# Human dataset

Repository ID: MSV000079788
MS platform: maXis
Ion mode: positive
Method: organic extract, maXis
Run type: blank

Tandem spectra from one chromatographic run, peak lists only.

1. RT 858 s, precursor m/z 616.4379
strong (>30%): 133.0811 613.3649 614.3710
medium (5-30%): 131.0639 134.0846 177.1067 184.8795 221.1358 229.2039 230.2058 293.9131 309.1815 338.1745 459.2501 477.9713 503.2718 613.3124 616.4406

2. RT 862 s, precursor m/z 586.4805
strong (>30%): 133.0933 177.1206
medium (5-30%): 117.0945 155.1899 199.2128 221.1499 243.2430 283.1896 287.2728 309.2098 415.2783 525.4166 569.4530 570.4590 583.3779 584.3761 584.4080 586.4801

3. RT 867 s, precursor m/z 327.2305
strong (>30%): 327.2305
medium (5-30%): 91.0492 106.9753 119.0798 129.0159 143.0750 149.1220 175.0663 189.1161 194.8751 202.1536 208.8612 248.2166 259.9326 268.1981 268.2789 280.1154 325.1510

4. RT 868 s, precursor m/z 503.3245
strong (>30%): 503.3257
medium (5-30%): 337.1079 501.2761
weak (<5%): 107.0781 132.9514 229.7762 247.1893 269.9099 278.8788 337.2291 338.1143 367.0632 397.0994 399.2254 420.6503 473.1409 482.6703 501.3531

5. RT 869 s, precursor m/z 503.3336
strong (>30%): 503.3347
medium (5-30%): 337.1152
weak (<5%): 102.1037 149.1247 156.1726 165.0824 186.0756 248.2085 250.0815 261.1210 275.1035 301.1241 308.8987 309.0979 328.2070 335.1539 427.3129 501.2718

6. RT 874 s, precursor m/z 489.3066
strong (>30%): 489.3100
medium (5-30%): 321.1151 327.2032 337.1116 407.9310 434.3336 487.3022 487.3294
weak (<5%): 109.0993 148.1722 196.0648 228.9035 311.2423 321.0176 334.8646 362.9357 479.7755 487.4110

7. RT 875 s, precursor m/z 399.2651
strong (>30%): 399.2640
medium (5-30%): 83.0571 115.9570 117.9582 126.9650 141.9525 169.0084 185.0108 203.0224 208.2271 234.0878 239.0529 271.9271 288.9418 296.2870 311.2858 336.9381 355.9489

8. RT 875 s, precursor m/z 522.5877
strong (>30%): 522.5878
medium (5-30%): 133.0845 185.1087 519.3442 520.3429
weak (<5%): 147.1168 166.9999 167.1129 259.9982 263.0359 268.2868 270.3097 294.9534 298.3413 332.3625 437.1011 463.0504 520.4353

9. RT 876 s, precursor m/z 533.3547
strong (>30%): 533.3552
medium (5-30%): 365.1504 381.1440 531.3776
weak (<5%): 109.1018 121.1064 159.0940 170.0526 171.0572 183.9848 184.9487 203.1810 296.2315 315.9405 320.7711 340.3939 381.2084 388.8376

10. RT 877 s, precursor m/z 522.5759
strong (>30%): 522.5751
medium (5-30%): 519.3297 520.3333
weak (<5%): 133.0820 147.0110 172.8962 200.8596 232.0613 252.2589 271.3081 289.0804 298.3354 341.2005 438.1376 464.3443 483.5011 520.3004 520.5637

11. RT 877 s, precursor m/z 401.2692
strong (>30%): 401.2697
medium (5-30%): 81.1031 154.9655 229.9117 233.0753 249.0676 269.9214 311.2829 320.9665 399.2517 399.2934
weak (<5%): 95.0439 109.1013 119.9518 215.0290 247.9227 279.2063 354.9446

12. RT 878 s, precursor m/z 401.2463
strong (>30%): 401.2460
medium (5-30%): 115.9516 117.9456 174.9750 199.0093 232.8958 233.0554 247.9108 249.0503 289.9185 311.2633 312.2664 326.1743 333.9345 371.9326 399.2328 399.2679
weak (<5%): 126.9710

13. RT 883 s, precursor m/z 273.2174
strong (>30%): 163.1106 201.1606 273.2175
medium (5-30%): 109.1035 116.9712 119.0826 129.0726 131.0836 145.0980 150.9698 157.0988 161.0983 175.1482 188.1185 189.1596 215.1398 219.9834 258.1932

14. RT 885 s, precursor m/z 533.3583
strong (>30%): 533.3561
medium (5-30%): 365.1480 381.1495
weak (<5%): 119.0810 139.0798 185.1169 189.1534 221.9660 296.9651 301.7733 308.0348 317.1794 346.0885 361.1819 427.2758 495.3345 531.2582 531.3347

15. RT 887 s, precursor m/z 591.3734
strong (>30%): 591.3733
medium (5-30%): 105.0662 145.1646 182.9062 184.0452 241.1481 243.0804 250.9655 274.2093 339.2961 424.1557 425.1599 426.1707 426.7116 523.7762 553.6697 589.2917 589.4796

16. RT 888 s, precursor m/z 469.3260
strong (>30%): 287.1441 469.3268
medium (5-30%): 104.9626 112.0362 132.0865 133.0719 160.0205 167.8998 176.9903 177.0952 237.1183 240.2488 253.0799 339.0538 361.2070 365.3063 467.2296 467.4804

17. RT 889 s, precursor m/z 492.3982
strong (>30%): 489.2855 490.2907
medium (5-30%): 136.9954 149.0052 186.9280 209.8109 218.9194 228.8825 266.9293 272.8980 282.0266 321.0985 328.9229 337.0926 353.2203 374.2538 375.0156 375.2003

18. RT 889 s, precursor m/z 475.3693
strong (>30%): 121.0068 137.0000 149.0138 152.9953
medium (5-30%): 138.0011 138.9961 155.0083 171.0042 172.0021 205.0947 223.1047 293.0865 321.1206 337.1037 373.2713 391.2790 473.2765 475.3723

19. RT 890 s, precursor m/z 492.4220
strong (>30%): 489.3093 490.3129
medium (5-30%): 121.0061 123.1084 135.0517 149.1215 175.0920 184.9372 186.9321 187.0954 200.1035 231.0004 281.1296 287.1169 336.0973 337.1091 435.3119 489.3808

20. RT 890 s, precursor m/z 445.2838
strong (>30%): 445.2854
medium (5-30%): 277.0916 293.0856 443.2673
weak (<5%): 95.0514 105.0633 123.0290 123.0577 139.0682 184.8779 205.1427 214.9716 226.0903 274.0492 277.0553 278.0950 329.1947 442.3120

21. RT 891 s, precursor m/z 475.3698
strong (>30%): 121.0065 137.0002 152.9936
medium (5-30%): 118.9946 122.0078 123.0028 138.0000 138.9804 139.0029 149.0152 155.0108 171.0058 205.0922 207.0952 223.1079 337.1074 473.2799 475.3673

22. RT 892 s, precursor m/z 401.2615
strong (>30%): 401.2611
medium (5-30%): 132.9673 233.0712 311.2784 399.2442
weak (<5%): 53.0213 120.9524 127.9501 141.1201 149.0904 149.9776 172.0729 172.9815 207.1152 226.2015 261.1355 357.2581 371.2218

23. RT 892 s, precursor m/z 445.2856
strong (>30%): 445.2860
medium (5-30%): 277.0919 293.0868
weak (<5%): 146.0671 155.0984 178.9935 206.8721 291.0820 294.0833 316.2730 339.1113 346.0943 387.1018 388.2368 390.2968 407.9823 419.1999 443.2747

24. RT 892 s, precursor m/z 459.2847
strong (>30%): 459.2851
medium (5-30%): 118.9876 121.0029 136.9966 293.0762
weak (<5%): 122.0061 122.9995 137.9945 152.9869 170.9979 251.0274 283.2470 294.0788 310.2247 339.2014 366.6878 425.1864 456.2584

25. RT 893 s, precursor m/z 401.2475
strong (>30%): 401.2474
medium (5-30%): 117.9480 233.0596 399.2338 399.2668
weak (<5%): 107.0782 109.1304 174.9782 186.9531 191.1619 215.1479 249.0570 250.0772 281.1134 286.2119 344.1615 353.8530 380.1269

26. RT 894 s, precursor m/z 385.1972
strong (>30%): 131.0757 233.0568 287.0981 383.4033 385.2022
medium (5-30%): 109.0927 121.0045 134.0600 205.0316 210.2108 227.1860 241.0379 290.1862 303.0053 322.2841 343.1767 383.2421 383.3648

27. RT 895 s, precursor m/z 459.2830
strong (>30%): 459.2831
medium (5-30%): 121.0019 122.9925 136.9953 293.0735
weak (<5%): 118.9862 122.0036 149.9279 152.9876 157.9247 219.9200 293.1157 294.0754 364.1221 366.0895 417.7400 445.2770 457.2351

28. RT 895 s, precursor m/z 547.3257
strong (>30%): 547.3250
medium (5-30%): 185.0939 381.1175 544.3349
weak (<5%): 123.1061 148.1032 177.0938 196.9928 205.1380 287.0996 346.2768 378.2921 385.1931 477.1036 493.2192 499.7253 545.2444 545.3684

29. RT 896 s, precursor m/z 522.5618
strong (>30%): 522.5613
medium (5-30%): 519.3175 520.3188
weak (<5%): 107.0814 122.0954 125.0852 162.0454 184.8744 243.0868 270.2974 285.1956 298.3283 381.1247 395.9801 504.4269 508.4618 519.2448 519.4239

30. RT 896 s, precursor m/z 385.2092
strong (>30%): 95.0451 105.9755 111.0733 133.0788 147.0672 153.1233 161.0859 163.1023 217.0448 236.9036 284.1727 287.1133 313.0973 319.2933 323.9668 327.1516 368.2304 369.2610

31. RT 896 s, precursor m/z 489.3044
strong (>30%): 489.3042
medium (5-30%): 205.0889 321.1111 337.1057 431.2690 444.2517 487.2530 487.2946 487.3214
weak (<5%): 102.0932 121.0081 135.1066 146.0974 158.9531 240.0961 256.2614 402.3022 461.2877

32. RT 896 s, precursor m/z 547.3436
strong (>30%): 547.3428
medium (5-30%): 381.1295 382.1347
weak (<5%): 162.9855 186.1062 210.1706 221.0014 242.8699 255.1362 261.1273 336.3109 356.2224 371.2370 410.3155 410.9156 459.1045 544.3863 545.3798

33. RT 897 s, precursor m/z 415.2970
strong (>30%): 415.2961
medium (5-30%): 249.0732
weak (<5%): 116.0513 133.0675 135.0790 161.1394 231.0818 242.9510 243.8752 250.0854 257.1031 355.2076 356.2048 371.3846 384.3168 409.8463 413.2826 413.3562

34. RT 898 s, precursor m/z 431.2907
strong (>30%): 431.2908
medium (5-30%): 149.0221 179.0037 196.9708 293.1084 376.2926 415.2687 429.2792 429.3807
weak (<5%): 97.0020 129.0376 192.1354 199.0939 234.0793 249.0931 277.1014 413.9775 418.2106

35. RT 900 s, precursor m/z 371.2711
strong (>30%): 371.2703
medium (5-30%): 215.8864 283.2593 324.3166 369.4235
weak (<5%): 101.0561 119.0851 150.1012 162.8976 175.1398 185.0950 199.0208 223.1369 231.0900 240.0101 253.1942 272.1734 308.6660

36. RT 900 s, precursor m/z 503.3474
strong (>30%): 503.3465
medium (5-30%): 337.1247 338.1264
weak (<5%): 123.0098 139.0327 159.0717 177.2295 184.8868 252.1957 254.0648 266.1760 336.3576 339.1120 353.0973 435.2917 465.8785 478.3997 500.5988

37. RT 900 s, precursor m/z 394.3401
strong (>30%): 394.3384
medium (5-30%): 134.0951
weak (<5%): 109.1057 111.0473 135.0942 154.0571 154.1583 170.9933 189.0101 214.1601 281.1622 322.2449 323.2534 324.2578 347.1637 354.2925 367.4212 392.1934

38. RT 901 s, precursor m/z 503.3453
strong (>30%): 503.3451
medium (5-30%): 337.1212 501.3384
weak (<5%): 121.0122 123.0071 136.0669 223.1124 311.3004 338.1240 340.2393 388.0260 393.2986 414.4167 439.8306 457.2691 500.5024 501.2660 501.5000

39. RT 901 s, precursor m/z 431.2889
strong (>30%): 429.2729 431.2916
medium (5-30%): 93.0719 123.9601 277.1110 293.0930 348.0161 376.2998
weak (<5%): 109.1016 123.0896 126.0536 149.0166 152.0995 153.9634 187.9857 194.1042 222.1011 338.2074

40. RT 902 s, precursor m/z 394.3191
strong (>30%): 394.3181
medium (5-30%): 134.0870
weak (<5%): 118.0697 131.0793 135.0914 149.9150 156.1704 174.9721 179.9447 184.1608 184.8763 184.9736 199.0141 313.2120 322.2327 323.2389 337.3016 392.1669

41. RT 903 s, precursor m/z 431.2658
strong (>30%): 431.2655
medium (5-30%): 111.0351 135.1037 168.0480 184.2201 184.9952 204.8420 206.9355 277.0460 303.2491 429.2465
weak (<5%): 181.9957 192.0444 194.1852 261.0641 278.1953 312.2783 328.3016

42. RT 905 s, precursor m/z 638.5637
strong (>30%): 283.2441 311.2733 638.5612
medium (5-30%): 183.1705 255.2127 269.2260 284.2487 285.2487 286.7692 309.2607 312.2776 312.3159 313.2785 377.3379 469.1786 470.1771 635.3825 636.3992

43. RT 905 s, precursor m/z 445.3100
strong (>30%): 445.3098
medium (5-30%): 277.1077 293.1031 443.2889 443.3319 443.4460
weak (<5%): 121.0269 142.0527 158.9671 191.0009 198.2047 204.9724 224.9302 266.0976 285.8281 341.2345 404.3033 442.2705

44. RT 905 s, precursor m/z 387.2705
strong (>30%): 387.2673
medium (5-30%): 109.0636 119.0885 144.9602 145.9935 159.1134 167.0815 184.8902 205.1545 212.9168 217.1169 250.8458 287.9492 318.8871 334.1481 376.1802 385.1962 385.2524

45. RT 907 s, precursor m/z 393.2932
strong (>30%): 134.0962 140.0005 141.0160 149.0239 156.9771 158.9902 174.9915 184.9835 185.0079 281.1640 311.1646 313.1616 393.2941
medium (5-30%): 79.8802 170.9917 199.0271 322.2442 391.3798

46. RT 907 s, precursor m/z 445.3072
strong (>30%): 445.3070
medium (5-30%): 277.1081 278.1139 293.0984 443.2943
weak (<5%): 137.0946 149.1316 155.0169 158.9645 168.0994 184.1665 202.0277 242.7626 253.1255 277.1719 385.2467 390.3246 443.3288

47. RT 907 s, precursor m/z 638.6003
strong (>30%): 283.2596 311.2909 638.6007
medium (5-30%): 284.2612 309.2696 310.2730 311.3350 312.2937 393.2947 469.1995 469.2500 635.4282 635.5150 636.4282
weak (<5%): 232.0255 252.2692 382.3054 563.6403

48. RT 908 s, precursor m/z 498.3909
strong (>30%): 121.0129 137.0068 153.0023 205.1046
medium (5-30%): 97.1021 111.9927 122.0136 155.0162 171.0119 177.0923 199.1252 206.1043 223.1109 391.3011 475.3953 476.3904 495.3216 496.5624

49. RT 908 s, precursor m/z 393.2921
strong (>30%): 393.2906
medium (5-30%): 114.9504 134.0943 149.0194 158.9921 165.0001 174.0106 174.9893 213.0383 215.0608 281.1652 283.2604 289.0337 309.1421 310.1726 311.1566 322.2631 329.1772

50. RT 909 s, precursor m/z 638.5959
strong (>30%): 283.2589 311.2901 638.5978
medium (5-30%): 283.2236 284.2608 312.2935 469.1964 635.3648 635.4218 636.4291
weak (<5%): 98.0423 244.1794 255.2290 283.2968 328.3853 388.7853 553.1172 559.6157

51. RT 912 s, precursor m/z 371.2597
strong (>30%): 371.2613
medium (5-30%): 111.0428 119.0845 129.0450 131.9974 133.0798 150.1093 159.9586 205.0409 215.9534 223.0001 252.9691 254.0388 260.8255 275.0791 283.2554 363.1839 369.4109

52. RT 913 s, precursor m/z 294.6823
strong (>30%): 115.9636 117.9596
medium (5-30%): 113.9631 116.9640 119.9574 131.0613 171.0079 188.8813 190.8718 191.9038 196.9750 196.9984 203.9386 211.8947 211.9473 213.1179 229.9548 247.9713

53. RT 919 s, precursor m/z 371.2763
strong (>30%): 371.2755
medium (5-30%): 101.0642 109.1076 125.0957 161.8689 174.1257 175.0397 189.8862 196.1722 205.0158 206.0674 235.8708 248.0495 294.3301 325.3241 327.2271 336.1399 369.4299

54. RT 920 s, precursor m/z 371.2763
strong (>30%): 371.2760
medium (5-30%): 96.9386 107.9645 121.1017 133.9788 141.9621 150.0303 159.9702 165.0406 178.9881 192.8743 195.0697 305.8098 311.1740 312.0918 313.8888 326.8964 369.4314

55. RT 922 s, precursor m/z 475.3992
strong (>30%): 121.0141 137.0092 153.0028
medium (5-30%): 104.9863 118.9988 120.9487 122.0132 123.0123 138.0107 155.0168 171.0135 205.1061 221.1022 222.1020 223.1176 258.8936 391.2954 473.3033

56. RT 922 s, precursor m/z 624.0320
strong (>30%): 622.0286
medium (5-30%): 477.9878 540.0054 558.0170
weak (<5%): 393.9684 413.9762 415.9738 455.9872 475.9917 541.0082 624.0342

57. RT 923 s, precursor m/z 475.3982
strong (>30%): 121.0143 137.0096 153.0036 391.3029 475.4019
medium (5-30%): 104.9812 118.9961 122.0114 138.0083 155.0186 162.9076 165.0912 171.0158 205.1050 214.9131 223.1165 373.2929 473.3058

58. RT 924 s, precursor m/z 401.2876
strong (>30%): 115.9605 131.9743 247.9322 401.2867
medium (5-30%): 113.9627 117.9597 118.9610 229.9261 269.9361 270.9194 311.9454 331.9529 355.9480 373.9657 375.9517 393.9699 395.9627 397.9752

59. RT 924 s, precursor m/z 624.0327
strong (>30%): 622.0291
medium (5-30%): 455.9852 477.9890 540.0052 558.0155
weak (<5%): 289.9431 331.9526 393.9705 413.9760 415.9713 475.9944 624.0320

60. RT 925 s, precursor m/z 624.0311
strong (>30%): 622.0291
medium (5-30%): 477.9884 540.0056
weak (<5%): 393.9690 415.9737 455.9853 475.9942 541.0078 558.0169

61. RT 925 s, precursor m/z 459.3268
strong (>30%): 121.0133 459.3278
medium (5-30%): 118.9974 137.0076 138.0123 139.0956 179.0015 186.0128 217.8600 247.9807 272.8598 281.8207 293.1029 307.8747 336.8011 362.8998 391.3102 457.2777

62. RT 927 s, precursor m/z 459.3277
strong (>30%): 459.3279
medium (5-30%): 116.9704 121.0138 122.0157 123.9954 137.0331 171.0176 206.0189 211.9557 223.1234 239.1150 242.8146 251.3160 253.9415 260.9518 293.1029 338.1912 373.7297

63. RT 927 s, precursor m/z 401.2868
strong (>30%): 115.9615 401.2849
medium (5-30%): 117.9595 126.9703 128.9601 133.9717 161.9650 177.9816 182.9710 228.9045 228.9755 245.9361 290.9243 306.8360 308.8077 309.9582 333.9545 395.9614

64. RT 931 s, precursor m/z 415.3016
strong (>30%): 415.3021
medium (5-30%): 53.9855 97.9688 128.9940 142.9763 157.9001 159.9690 170.0033 174.9922 181.1460 220.9598 249.0767 296.7767 298.8545 363.8391 372.0560 375.1335 413.2884

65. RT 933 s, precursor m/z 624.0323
strong (>30%): 622.0291
medium (5-30%): 477.9884 540.0042 558.0153
weak (<5%): 331.9530 351.9594 393.9696 413.9767 455.9863 475.9925 541.0079 624.0310

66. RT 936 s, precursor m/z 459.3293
strong (>30%): 121.0138 459.3289
medium (5-30%): 137.0095 153.0055 174.0102 223.1152 245.8658 276.0671 282.9328 293.0988 337.3362 340.3439 347.1777 363.7861 369.2946 421.1926 434.2075 457.2964

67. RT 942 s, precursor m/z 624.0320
strong (>30%): 622.0289
medium (5-30%): 477.9885 540.0056
weak (<5%): 393.9692 413.9770 415.9728 455.9865 475.9921 558.0152 624.0331

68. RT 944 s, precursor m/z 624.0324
strong (>30%): 622.0291
medium (5-30%): 540.0048
weak (<5%): 393.9706 413.9762 455.9871 475.9939 477.9887 558.0156 624.0319

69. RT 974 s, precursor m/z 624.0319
strong (>30%): 622.0289
medium (5-30%): 477.9878 540.0050
weak (<5%): 331.9526 393.9683 455.9860 475.9923 558.0157 624.0332

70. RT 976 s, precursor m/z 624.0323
strong (>30%): 622.0286
medium (5-30%): 540.0044
weak (<5%): 393.9692 415.9713 455.9866 475.9929 477.9886 558.0147 624.0309

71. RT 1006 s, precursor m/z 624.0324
strong (>30%): 622.0287
medium (5-30%): 477.9876 540.0048
weak (<5%): 393.9695 415.9713 475.9926 558.0151 624.0307

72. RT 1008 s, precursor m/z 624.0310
strong (>30%): 622.0287
medium (5-30%): 477.9873 540.0040
weak (<5%): 393.9700 413.9746 455.9852 475.9915 558.0154 624.0320

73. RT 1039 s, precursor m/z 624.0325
strong (>30%): 622.0287
medium (5-30%): 477.9885 540.0037
weak (<5%): 331.9530 393.9690 413.9751 415.9723 455.9873 475.9919 558.0150 624.0325

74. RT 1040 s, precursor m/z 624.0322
strong (>30%): 622.0290
medium (5-30%): 540.0046
weak (<5%): 331.9536 393.9694 413.9752 415.9716 455.9851 475.9920 477.9879 558.0156 624.0333
